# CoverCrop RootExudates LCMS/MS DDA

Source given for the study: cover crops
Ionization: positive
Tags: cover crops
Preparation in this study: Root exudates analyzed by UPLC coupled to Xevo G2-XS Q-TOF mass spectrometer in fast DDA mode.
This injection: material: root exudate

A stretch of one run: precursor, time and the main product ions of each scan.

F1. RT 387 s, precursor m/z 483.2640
86.0775   28, 114.0950   27, 131.0924   21, 150.0317   32, 185.0531   28, 237.1050   26,
279.0999   23, 307.0142   19, 323.1105   30, 357.2095   27, 403.0524   20, 445.2628   26,
466.3368   41, 483.2677   100

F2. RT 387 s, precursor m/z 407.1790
134.0399   61, 135.0909   80, 178.1048   73, 195.1074   59, 211.0626   51, 261.1248   86,
263.1306   59, 279.6947   68, 304.1803   100, 345.2040   52, 349.1968   99, 366.2088   51,
367.2011   92, 389.1966   72

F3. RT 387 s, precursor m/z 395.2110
105.0695   17, 140.0383   17, 146.9940   27, 184.8889   13, 195.0665   15, 222.1123   14,
248.0941   15, 270.1519   20, 291.1479   14, 316.0774   19, 335.1941   16, 377.2357   22,
378.2030   15, 395.2077   100

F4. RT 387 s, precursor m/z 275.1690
69.0726   16, 91.0530   36, 95.0810   17, 105.0697   100, 107.0878   20, 119.0783   19,
119.0858   26, 134.0614   21, 143.0864   19, 145.0984   17, 147.1142   20, 147.1235   16,
258.0873   16, 258.1018   18

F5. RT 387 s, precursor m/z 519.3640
207.0292   37, 207.0700   79, 213.1733   35, 233.1288   36, 262.1203   36, 265.1065   100,
266.2115   26, 278.1366   45, 420.2942   27, 432.1584   27, 438.1237   30, 461.1442   56,
483.2614   28, 501.2928   41

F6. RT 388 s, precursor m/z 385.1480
145.0771   8, 149.0235   100, 161.0228   28, 161.0335   10, 207.0645   11, 210.0734   9,
219.0640   33, 219.0742   16, 220.0849   11, 235.1389   8, 287.0932   14, 349.2040   30,
367.0758   10, 367.0870   33

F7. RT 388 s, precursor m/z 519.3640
114.1083   73, 147.1244   52, 189.0524   60, 217.1787   71, 222.1300   82, 229.0482   60,
240.2329   51, 263.1072   61, 265.0973   55, 335.1161   66, 367.1841   68, 386.2102   100,
425.7489   49, 452.2015   62

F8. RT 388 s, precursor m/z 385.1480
113.0246   8, 119.0938   12, 121.0333   11, 145.1093   7, 149.0255   100, 161.0225   42,
166.1045   6, 179.0521   6, 219.0657   6, 304.1845   6, 349.2008   10, 350.1960   6,
367.0812   7, 367.0934   13

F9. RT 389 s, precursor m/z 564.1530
112.1212   2, 149.0227   13, 189.0547   3, 207.0656   100, 208.0625   2, 208.0755   6,
257.1165   2, 355.0821   9, 356.0903   2, 381.1341   2, 413.1145   11, 413.1302   23,
414.1239   5, 518.1819   2

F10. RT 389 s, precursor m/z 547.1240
149.0235   44, 189.0485   2, 207.0659   100, 208.0679   4, 208.0829   3, 212.1767   2,
303.1737   2, 337.0885   2, 355.0846   13, 381.1239   2, 413.1177   14, 413.1368   10,
414.1148   3, 501.1815   2

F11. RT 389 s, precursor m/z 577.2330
177.0676   47, 207.0706   37, 265.1046   53, 265.1149   72, 313.2096   100, 322.1104   36,
345.1635   74, 356.1443   44, 363.1067   39, 413.1360   38, 419.2569   56, 461.2919   50,
491.2567   41, 499.3018   35

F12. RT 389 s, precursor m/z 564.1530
129.0579   2, 149.0236   12, 149.0330   5, 157.0529   3, 207.0660   100, 208.0692   6,
247.1031   4, 285.1312   2, 355.0897   3, 381.1235   5, 413.1208   38, 414.1059   3,
414.1364   3, 519.2894   2

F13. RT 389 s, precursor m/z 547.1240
149.0242   34, 149.0354   10, 189.0548   6, 207.0671   100, 208.0620   6, 208.0755   10,
260.0788   4, 297.0493   7, 355.0847   8, 356.0867   4, 363.1106   4, 413.1230   32,
414.1284   8, 428.2131   4

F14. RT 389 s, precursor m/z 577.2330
227.1794   63, 236.1699   73, 236.7890   59, 253.1200   100, 265.0973   75, 277.0700   70,
295.1286   66, 302.0958   70, 355.0572   75, 413.1268   66, 430.7760   89, 435.1751   79,
534.1830   70, 547.2711   75

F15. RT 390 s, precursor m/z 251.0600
76.0297   2, 111.0830   2, 121.0246   12, 121.0325   33, 149.0245   100, 193.0488   15,
193.0623   8, 194.0981   3, 195.0925   2, 208.1006   2, 209.1194   5, 236.1389   3,
237.1466   3, 237.1579   5

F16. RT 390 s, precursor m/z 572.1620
96.0805   87, 140.0725   58, 265.1059   100, 266.0611   48, 367.6660   47, 435.3016   84,
455.1596   73, 456.2689   56, 460.2191   58, 500.3424   68, 514.1646   46, 524.2263   51,
533.7468   47, 554.3936   64

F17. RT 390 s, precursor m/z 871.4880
439.0962   3, 453.1551   3, 455.0546   3, 455.0696   5, 461.1406   2, 601.0587   5,
679.2237   3, 705.2354   3, 736.9354   4, 792.3747   3, 802.8797   3, 855.3611   2,
866.6611   3, 871.4890   100

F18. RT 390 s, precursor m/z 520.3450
71.0901   18, 105.0720   21, 132.0517   16, 159.0851   18, 265.1078   100, 333.2244   16,
336.6518   20, 380.2592   23, 397.2175   29, 403.2482   20, 439.0761   15, 440.2002   17,
502.2506   14, 503.2790   19

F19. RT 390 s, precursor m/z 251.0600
119.0899   2, 121.0288   19, 131.0902   2, 135.1025   2, 149.0249   100, 150.0233   2,
150.0369   4, 157.0879   2, 193.0513   23, 194.0972   5, 208.1090   2, 223.1371   2,
236.1471   3, 237.1463   3

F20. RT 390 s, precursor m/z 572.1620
133.0872   42, 140.0680   36, 197.0490   39, 210.1479   42, 226.9987   56, 284.0718   48,
323.2410   39, 329.1930   38, 373.6938   40, 419.6742   100, 464.9441   44, 512.6089   45,
513.1464   50, 551.3973   48

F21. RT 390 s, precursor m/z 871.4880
423.0993   6, 454.1598   6, 455.0635   15, 497.7744   7, 527.1322   6, 603.2231   7,
642.1076   6, 735.3821   6, 738.5220   12, 784.3404   6, 842.4908   9, 853.4775   6,
858.0889   9, 871.4912   100

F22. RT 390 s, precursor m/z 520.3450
112.1129   20, 154.1280   21, 207.0650   100, 212.1795   32, 265.1054   54, 265.1206   27,
273.1367   18, 323.1250   20, 429.1479   24, 452.1131   33, 461.1544   20, 466.0287   45,
470.3496   27, 472.1497   26

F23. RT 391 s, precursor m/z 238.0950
100.0239   41, 145.1006   27, 164.0584   27, 178.0788   29, 194.1044   63, 206.0956   35,
206.1061   39, 208.0770   31, 220.1137   50, 220.1287   37, 223.1041   100, 223.1177   32,
223.1366   37, 224.1046   32

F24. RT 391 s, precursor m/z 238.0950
107.0852   22, 108.0881   22, 112.1209   29, 135.0864   19, 161.0816   22, 176.1053   25,
194.0996   33, 194.1083   42, 195.0844   17, 206.0989   66, 208.0755   40, 220.1172   100,
220.1281   21, 223.1071   38

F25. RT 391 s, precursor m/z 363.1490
105.0750   21, 149.0210   39, 207.0638   19, 208.0777   28, 235.0975   46, 252.0817   18,
265.1106   30, 275.1629   20, 281.1644   23, 303.1527   100, 303.1649   53, 305.1732   19,
345.1673   36, 345.2020   24

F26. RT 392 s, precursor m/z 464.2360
152.0411   36, 207.0641   55, 208.0724   38, 235.1379   46, 263.1089   28, 265.1028   23,
265.1118   38, 267.1155   60, 268.1161   100, 335.2093   47, 335.2259   93, 336.2479   25,
447.2244   24, 464.2427   56

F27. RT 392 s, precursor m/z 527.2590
112.1136   8, 215.0533   100, 216.0601   11, 265.1059   10, 283.1181   7, 283.1281   16,
284.1287   9, 298.1913   21, 335.2260   18, 385.2224   9, 445.0048   8, 462.2813   6,
511.3252   7, 527.2658   22

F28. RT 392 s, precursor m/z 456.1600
149.0221   6, 189.0549   7, 189.0655   2, 207.0654   34, 208.0756   3, 215.0940   2,
247.0949   2, 265.1072   100, 266.1110   10, 277.0709   6, 335.1125   2, 421.1441   2,
421.1571   1, 422.1514   1

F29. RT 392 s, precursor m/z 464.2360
149.0244   39, 153.0457   32, 207.0642   63, 229.0533   42, 246.1530   32, 266.1182   48,
267.1198   36, 268.1093   50, 268.1216   43, 324.3122   31, 335.2213   100, 350.2429   34,
447.2342   45, 464.2353   100

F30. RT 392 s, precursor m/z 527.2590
139.0863   9, 149.0209   12, 194.1358   9, 215.0544   100, 277.1908   11, 282.1036   10,
319.1479   9, 335.2161   18, 354.1911   17, 365.2398   13, 465.1914   10, 488.0241   11,
493.7754   10, 527.2666   47

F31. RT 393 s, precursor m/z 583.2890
125.0955   5, 234.0816   3, 273.0968   100, 274.0986   12, 284.1566   3, 290.1352   4,
333.2158   3, 364.0928   3, 375.7964   3, 377.1566   4, 404.3025   4, 472.1651   3,
542.2285   7, 565.9797   4

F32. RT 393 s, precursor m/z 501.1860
149.0218   18, 207.0652   48, 207.0745   19, 229.0477   100, 230.0617   7, 265.1111   12,
277.1526   8, 335.1891   29, 336.1828   6, 385.1273   7, 403.1022   8, 441.3729   7,
461.1343   8, 461.1530   10

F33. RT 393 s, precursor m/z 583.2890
114.0956   3, 125.1011   4, 192.0612   4, 249.1740   4, 255.0707   6, 273.0957   100,
413.1361   5, 421.1812   5, 455.7112   6, 485.2885   6, 528.8340   6, 547.2590   3,
548.3753   3, 566.3145   4

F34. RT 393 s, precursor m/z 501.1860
121.0688   16, 149.0261   20, 149.0327   7, 207.0654   58, 208.0674   6, 229.0485   100,
230.0484   6, 265.1049   6, 277.1339   7, 335.1818   53, 403.1018   11, 403.1145   15,
413.1129   7, 461.1382   8

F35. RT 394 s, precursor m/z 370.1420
99.0471   27, 135.0784   42, 150.1438   38, 155.0900   31, 159.1156   31, 177.0161   47,
189.0245   95, 209.1395   100, 213.2001   34, 219.0326   52, 265.1107   27, 271.0802   33,
313.1546   28, 313.3291   28

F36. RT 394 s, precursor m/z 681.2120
201.0396   10, 203.0618   6, 281.1141   4, 361.0760   100, 362.0806   16, 552.4412   9,
593.4468   4, 619.1890   26, 621.2072   13, 622.2299   6, 650.2127   23, 663.3516   5,
677.4841   5, 681.2207   21

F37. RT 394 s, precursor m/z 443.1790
135.0815   12, 149.0202   65, 149.0278   29, 151.0818   9, 191.1418   10, 201.1350   11,
207.0683   100, 219.1393   14, 258.1584   17, 266.0766   9, 266.0895   13, 277.1816   16,
281.1976   12, 402.1699   13

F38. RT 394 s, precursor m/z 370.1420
107.0875   83, 108.0836   59, 115.0930   52, 117.0778   57, 145.1005   61, 151.0811   71,
159.1118   77, 226.2279   48, 243.1384   57, 253.0086   54, 255.1348   100, 259.0406   55,
329.1479   90, 352.1913   57

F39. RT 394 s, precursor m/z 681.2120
127.0412   6, 268.0920   5, 281.1068   14, 361.0721   100, 362.0776   20, 399.1077   5,
419.0782   5, 454.2799   9, 589.1699   4, 619.1916   30, 620.1885   8, 650.2137   17,
651.2095   10, 651.2393   4

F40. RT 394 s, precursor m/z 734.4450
99.0422   100, 99.0500   91, 117.0570   31, 133.0811   48, 175.1224   48, 177.1166   38,
274.0733   35, 487.1379   78, 570.1718   38, 574.9980   50, 583.2172   34, 717.4446   78,
718.4255   63, 732.4061   55

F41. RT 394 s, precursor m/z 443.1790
123.0817   12, 131.0832   14, 149.0235   100, 169.0398   10, 189.0599   12, 207.0671   87,
208.0804   14, 258.1639   11, 265.1036   19, 281.1966   11, 304.0729   13, 329.1107   10,
344.1862   9, 443.1748   12

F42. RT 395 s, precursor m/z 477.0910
112.1101   19, 121.1018   24, 191.1136   17, 213.0010   21, 213.0158   28, 237.0876   23,
265.1082   100, 276.2041   18, 281.1113   21, 348.1765   20, 415.2155   21, 432.2200   37,
459.2152   32, 459.2463   19

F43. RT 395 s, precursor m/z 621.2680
140.0750   40, 149.0272   20, 186.0544   32, 189.0542   17, 207.0636   100, 265.1073   99,
320.1536   21, 333.2228   27, 335.1984   19, 365.1315   17, 418.2161   19, 481.7813   23,
522.2806   22, 603.3504   25

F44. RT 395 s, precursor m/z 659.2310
117.0638   11, 158.0614   8, 160.0758   100, 289.1300   20, 289.1411   8, 306.0970   7,
320.1095   10, 349.1091   6, 350.1291   9, 377.1616   8, 430.2184   11, 503.4948   7,
576.7469   12, 628.2601   12

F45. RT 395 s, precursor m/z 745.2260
147.0683   3, 160.0802   2, 229.0492   5, 307.1571   2, 314.1336   2, 461.1450   3,
539.1887   2, 540.2734   3, 603.8530   2, 661.1623   2, 680.8096   4, 714.4064   2,
728.2572   2, 745.2358   100

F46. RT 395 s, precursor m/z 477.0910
114.0894   33, 166.0845   35, 175.1111   30, 207.0801   67, 213.0108   33, 263.0976   37,
277.1362   37, 304.2029   64, 305.1167   35, 376.2658   39, 378.2743   100, 389.2484   35,
395.1313   44, 460.3305   35

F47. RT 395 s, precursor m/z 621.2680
110.0755   41, 149.0240   60, 175.0609   100, 207.0701   87, 265.1084   38, 333.2241   42,
363.2027   43, 384.1295   41, 423.2314   38, 437.2467   38, 526.3180   41, 556.8879   38,
593.3972   44, 603.2660   39

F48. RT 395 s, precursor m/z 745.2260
229.0448   8, 272.1090   6, 353.1859   5, 379.2254   5, 407.2382   6, 419.1546   5,
487.4344   4, 508.7206   7, 586.3113   5, 591.2771   5, 615.2697   6, 685.1149   5,
700.0062   8, 745.2213   100

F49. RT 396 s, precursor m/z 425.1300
112.1124   39, 113.0629   27, 165.0786   35, 219.0977   76, 247.0598   100, 251.1275   24,
276.1222   27, 279.1886   32, 305.1002   41, 309.1698   26, 315.2045   38, 365.1940   33,
367.1232   41, 383.2680   30

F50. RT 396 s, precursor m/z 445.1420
112.1134   16, 147.0858   21, 149.0243   17, 152.0581   6, 153.0655   6, 153.0899   8,
207.0662   45, 208.0647   6, 213.0758   15, 218.1640   7, 265.1076   100, 266.1147   10,
266.1292   9, 401.2345   8

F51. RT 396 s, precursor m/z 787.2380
187.1390   4, 347.1264   4, 349.1929   6, 359.1807   3, 409.1617   4, 453.1178   5,
461.1465   12, 477.1168   6, 526.2260   4, 625.3547   3, 699.4119   5, 710.3398   4,
744.2719   3, 787.2455   100

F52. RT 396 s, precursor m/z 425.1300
117.0887   35, 135.1164   35, 161.1388   33, 219.1039   100, 225.1167   33, 235.1752   47,
247.0571   38, 293.2045   57, 305.0931   53, 309.0721   42, 344.2314   41, 365.2161   68,
380.0834   42, 407.2060   35

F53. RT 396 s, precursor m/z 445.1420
121.0999   11, 143.1218   10, 149.0268   15, 184.1728   10, 189.0542   10, 207.0652   47,
207.0773   30, 213.0736   16, 221.0963   11, 265.1084   100, 266.1152   25, 307.1581   9,
308.6653   11, 428.3002   11

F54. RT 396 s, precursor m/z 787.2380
230.0452   6, 266.9572   5, 342.2171   4, 443.2006   6, 446.3070   5, 462.1486   7,
528.2491   8, 533.1885   5, 545.3530   4, 585.6152   8, 589.2785   4, 628.2019   4,
670.4205   5, 787.2386   100

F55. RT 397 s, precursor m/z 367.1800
101.0572   64, 105.0391   78, 155.1375   46, 161.0605   100, 171.0036   59, 197.1797   47,
199.0653   57, 247.1008   70, 249.1577   49, 250.2282   52, 251.1339   68, 254.2138   70,
279.1596   50, 281.0884   48

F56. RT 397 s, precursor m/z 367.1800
91.0618   57, 109.1013   65, 109.1091   66, 125.1050   75, 140.0673   78, 147.1178   65,
149.1022   100, 210.1499   80, 232.1889   68, 234.1334   58, 262.1469   69, 273.0999   77,
275.1595   60, 295.1543   65

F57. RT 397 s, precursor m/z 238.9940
81.0729   73, 91.0536   39, 103.0534   100, 105.0724   42, 111.0487   59, 120.0741   38,
138.9400   44, 141.0732   38, 145.1013   61, 165.0744   62, 168.0901   74, 171.1079   52,
197.1225   39, 225.1195   55

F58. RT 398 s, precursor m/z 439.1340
149.0248   58, 157.0431   6, 189.0564   9, 207.0659   100, 215.1056   6, 233.1770   9,
242.0801   6, 263.0863   6, 265.1078   79, 266.1151   7, 277.0692   18, 305.2629   13,
335.1109   11, 421.1557   7

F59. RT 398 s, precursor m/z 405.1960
111.0913   52, 114.0925   58, 149.0198   43, 149.0371   100, 196.1412   38, 207.0709   90,
219.0972   61, 278.1495   39, 306.2140   39, 306.2272   39, 347.0993   38, 360.2381   38,
365.1974   71, 388.2229   48

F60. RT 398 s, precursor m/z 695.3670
173.1652   45, 193.0558   49, 351.2979   54, 367.1837   64, 385.1865   83, 450.0211   82,
501.1255   100, 541.9653   45, 600.2967   41, 609.2583   68, 636.3585   54, 665.4528   61,
678.3465   56, 690.3917   60
